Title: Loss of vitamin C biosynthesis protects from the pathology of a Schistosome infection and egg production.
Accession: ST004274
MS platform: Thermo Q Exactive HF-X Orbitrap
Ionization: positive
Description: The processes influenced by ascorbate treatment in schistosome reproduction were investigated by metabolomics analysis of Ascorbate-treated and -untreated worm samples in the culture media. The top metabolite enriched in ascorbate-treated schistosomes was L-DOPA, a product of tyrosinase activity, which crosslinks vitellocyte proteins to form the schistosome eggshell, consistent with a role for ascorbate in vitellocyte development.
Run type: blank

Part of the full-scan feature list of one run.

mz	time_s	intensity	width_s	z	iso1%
106.086	280	4.5e6	21	-	-
175.001	285	1.7e6	15	-	-
74.096	288	9.0e6	9	-	-
170.128	288	5.5e6	11	1	5
86.096	289	5.9e6	8	-	-
165.050	289	1.6e6	13	-	-
181.028	290	2.2e6	17	-	-
265.139	294	3.4e6	15	1	8
120.081	295	6.9e7	6	-	-
132.102	295	5.9e7	8	-	-
118.086	295	3.3e7	6	-	-
167.089	297	1.2e7	6	1	2
121.084	300	6.5e6	13	-	-
166.086	301	1.6e8	15	-	-
120.081	301	9.9e7	14	1	0
103.054	301	1.1e7	13	1	5
118.065	302	3.8e6	13	-	-
132.102	303	1.1e8	8	1	0
86.096	303	3.1e7	10	-	-
118.086	305	7.9e7	7	-	-
86.096	305	4.5e7	8	-	-
83.060	306	6.2e6	11	-	-
127.072	306	6.0e6	11	1	2
118.086	308	9.6e7	11	-	-
86.096	309	4.7e7	6	-	-
132.102	310	1.9e8	6	-	-
305.123	311	4.6e6	13	1	11
118.086	312	8.5e7	5	-	-
198.087	312	4.3e6	11	1	7
86.096	315	8.8e7	7	-	-
181.028	315	5.1e6	27	1	5
165.050	315	4.1e6	43	-	-
250.050	315	3.8e6	9	1	8
118.086	317	1.3e8	8	1	3
176.139	317	2.9e6	18	1	8
297.158	317	2.1e6	10	1	9
132.102	319	2.8e8	13	1	6
83.060	319	4.2e6	9	-	-
86.096	320	8.9e7	15	1	4
118.086	322	1.4e8	11	1	0
86.096	322	9.6e7	14	1	4
140.959	322	2.0e6	10	-	-
274.902	322	1.9e6	10	-	-
150.058	323	7.8e7	8	1	3
132.130	323	1.6e6	7	-	-
86.096	325	8.7e7	5	-	-
212.095	326	4.8e7	14	1	3
353.116	328	3.9e7	8	1	12
133.031	328	1.4e7	9	-	-
83.060	328	5.3e6	73	-	-
150.058	329	8.0e7	10	1	3
309.126	329	6.6e6	8	1	15
104.053	329	2.8e6	10	-	-
160.042	329	1.7e6	9	-	-
539.116	329	1.7e6	10	-	-
132.102	330	2.0e8	8	-	-
370.199	330	4.4e6	16	1	17
299.043	330	1.6e6	11	-	-
239.098	332	9.0e6	7	-	-
241.101	335	8.6e7	6	-	-
239.088	335	2.4e6	7	-	-
388.156	336	3.2e6	19	1	18
302.113	336	2.4e6	16	-	-
479.208	336	2.2e6	8	-	-
239.094	337	4.7e6	16	-	-
239.127	337	2.3e6	19	-	-
261.087	338	4.5e7	18	-	-
277.061	338	2.8e7	29	1	6
297.158	338	2.3e7	11	1	10
131.117	338	2.7e6	16	-	-
239.112	339	3.7e7	9	-	-
239.039	339	8.6e6	15	-	-
499.185	342	1.6e7	17	1	15
515.159	342	3.8e6	17	1	22
240.105	343	9.1e6	10	-	-
240.103	343	5.2e6	14	-	-
477.184	343	3.1e6	10	-	-
953.399	343	2.4e6	9	1	55
239.106	344	2.8e9	16	1	9
715.301	344	1.2e7	9	1	34
221.095	344	2.8e6	9	-	-
975.381	344	2.5e6	9	-	-
477.204	345	4.3e8	14	1	14
737.283	345	6.1e6	16	1	34
298.153	345	2.9e6	16	-	-
262.090	345	2.6e6	19	-	-
152.037	345	2.0e6	8	-	-
239.173	346	8.7e6	12	1	12
239.086	346	5.2e6	8	-	-
238.135	346	2.0e6	11	-	-
240.082	346	1.9e6	9	-	-
188.070	347	1.1e7	9	-	-
130.050	347	2.2e6	10	-	-
244.128	347	1.9e6	6	-	-
150.058	348	2.4e7	10	-	-
213.123	348	2.0e6	12	-	-
116.070	349	7.0e7	3	-	-
450.192	349	6.8e6	6	1	10
356.184	349	3.7e6	8	1	11
482.190	349	2.0e6	9	-	-
443.194	349	1.8e6	19	1	35
118.086	351	8.1e7	8	-	-
205.097	351	1.2e7	11	-	-
188.070	351	1.1e7	7	1	11
210.133	351	1.0e7	17	1	8
112.050	351	4.3e6	8	-	-
120.080	352	1.6e6	16	-	-
212.095	354	1.7e8	22	1	4
72.081	354	1.6e7	26	-	-
116.093	354	2.5e6	6	-	-
122.081	355	4.7e6	15	-	-
104.070	355	3.0e6	14	-	-
70.065	357	2.6e7	6	-	-
171.112	357	1.8e6	33	-	-
212.100	357	1.6e6	19	-	-
166.053	360	1.9e6	12	-	-
234.076	360	1.6e6	19	-	-
116.071	361	7.4e8	5	1	0
309.126	362	2.1e6	14	1	20
116.070	363	9.1e8	9	1	0
117.074	363	5.0e7	25	1	3
354.168	363	2.5e7	23	-	-
353.115	363	1.1e7	12	1	14
70.065	365	4.3e7	9	1	4
116.047	365	6.0e6	14	-	-
167.110	365	4.1e6	3	-	-
327.157	365	3.0e6	17	-	-
116.094	366	4.9e6	11	1	7
250.050	368	3.3e6	22	-	-
355.172	368	2.7e6	23	1	12
299.043	368	1.9e6	35	-	-
283.069	368	1.8e6	45	-	-
166.107	369	2.8e8	9	1	3
148.096	369	2.6e6	8	-	-
377.194	369	1.9e6	8	-	-
116.071	371	5.9e8	5	-	-
70.065	371	2.3e7	9	-	-
404.204	371	5.0e6	13	-	-
118.086	373	1.0e8	5	1	3
116.075	373	2.3e6	19	-	-
116.070	376	7.5e8	9	-	-
70.065	376	3.9e7	10	1	1
118.086	377	9.8e7	11	1	3
130.159	378	5.4e7	7	1	4
116.094	378	4.7e6	15	-	-
182.081	378	4.5e6	15	-	-
298.154	378	4.0e6	15	-	-
116.079	378	1.9e6	7	-	-
116.063	378	1.6e6	6	-	-
116.070	380	4.9e8	6	-	-
130.159	381	2.6e7	7	1	7
354.168	381	2.5e7	11	-	-
113.107	384	2.0e7	3	-	-
199.180	384	1.9e6	8	-	-
185.164	384	1.7e6	7	-	-
239.106	385	4.9e8	16	1	8
162.112	385	7.0e6	7	-	-
118.122	386	6.3e7	3	-	-
477.204	387	2.6e7	8	1	12
239.112	387	4.4e6	16	-	-
178.122	387	2.8e6	7	1	13
118.122	388	2.5e8	6	1	5
113.107	388	1.4e8	8	1	4
499.185	388	1.8e7	11	1	17
100.112	388	6.0e6	6	-	-
737.283	388	5.5e6	9	1	28
351.205	388	4.7e6	9	-	-
515.159	388	4.5e6	10	1	20
277.062	390	7.7e7	13	1	4
261.088	390	5.0e7	13	1	4
113.107	394	1.3e8	7	-	-
297.158	394	1.3e7	14	-	-
165.051	394	7.4e6	5	-	-
170.128	394	3.3e6	5	1	5
250.050	394	2.6e6	7	-	-
136.075	395	4.9e6	6	-	-
74.096	395	4.5e6	6	-	-
178.133	395	2.1e6	6	-	-
181.028	396	1.2e7	14	1	3
83.060	396	5.3e6	8	-	-
182.081	398	4.6e7	7	-	-
162.112	398	2.9e7	10	1	4
116.071	398	1.8e7	23	-	-
122.081	402	4.0e7	3	-	-
136.076	402	1.3e7	9	1	4
74.096	402	1.1e7	7	-	-
165.054	402	9.0e6	9	1	5
123.044	402	5.5e6	10	1	4
183.084	402	3.8e6	9	1	3
91.054	402	3.2e6	10	1	6
104.070	402	2.6e6	5	-	-
119.049	402	2.5e6	9	1	4
104.107	403	8.8e6	3	-	-
104.070	406	9.9e6	5	-	-
104.107	407	5.2e7	6	-	-
122.081	409	2.5e8	7	1	0
118.086	410	1.8e7	18	-	-
104.071	410	1.2e7	9	1	2
123.084	410	1.1e7	11	1	6
83.060	410	5.3e6	9	-	-
